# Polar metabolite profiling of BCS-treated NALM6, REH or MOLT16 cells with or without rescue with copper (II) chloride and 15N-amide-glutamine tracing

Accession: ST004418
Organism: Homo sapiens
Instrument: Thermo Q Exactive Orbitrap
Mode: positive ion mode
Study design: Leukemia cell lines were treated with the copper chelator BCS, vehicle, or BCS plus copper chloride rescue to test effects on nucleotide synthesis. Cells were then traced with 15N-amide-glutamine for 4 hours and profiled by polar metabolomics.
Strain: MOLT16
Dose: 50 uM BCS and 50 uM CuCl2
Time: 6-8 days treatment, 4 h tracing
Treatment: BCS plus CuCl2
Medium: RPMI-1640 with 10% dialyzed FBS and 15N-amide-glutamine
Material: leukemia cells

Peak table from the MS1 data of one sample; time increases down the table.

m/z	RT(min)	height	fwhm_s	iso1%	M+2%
484.129	10.89	4.4e5	22	-	-
362.069	10.89	2.7e5	13	-	-
345.041	10.89	1.6e5	21	-	-
279.081	10.89	1.5e5	27	-	-
319.084	10.89	9.4e4	10	-	-
322.112	10.89	7.9e4	10	-	-
219.005	10.89	6.6e4	7	-	-
385.086	10.92	1.5e5	21	-	-
161.056	10.92	1.4e5	15	-	-
467.100	10.92	1.2e5	13	-	-
295.112	10.92	6.2e4	7	-	-
81.045	10.94	5.6e5	6	-	-
482.996	10.97	1.5e5	13	-	-
376.097	10.97	1.5e5	21	-	-
243.060	10.97	1.3e5	30	-	-
288.082	10.97	1.1e5	16	-	-
277.054	10.97	9.2e4	19	-	-
370.037	10.97	9.2e4	7	-	-
318.080	10.99	9.3e5	16	-	-
136.062	10.99	9.0e5	6	-	-
236.076	10.99	6.6e5	21	-	-
377.081	10.99	6.5e5	25	13	-
318.092	10.99	3.3e5	16	-	-
389.079	10.99	3.2e5	21	-	-
393.102	10.99	2.6e5	18	-	-
385.037	10.99	2.2e5	15	-	-
326.047	10.99	1.2e5	22	-	-
313.066	11.02	6.8e5	15	15	-
308.097	11.02	5.5e5	32	-	-
363.055	11.02	4.2e5	13	-	-
232.081	11.02	4.1e5	22	-	-
214.091	11.02	2.4e5	89	-	-
451.119	11.02	2.3e5	21	-	-
259.055	11.02	2.1e5	25	-	-
421.108	11.02	1.9e5	13	-	-
403.097	11.02	1.2e5	16	-	-
426.067	11.02	1.1e5	24	-	-
259.044	11.02	1.0e5	10	-	-
310.110	11.02	9.0e4	107	-	-
240.050	11.02	8.2e4	24	-	-
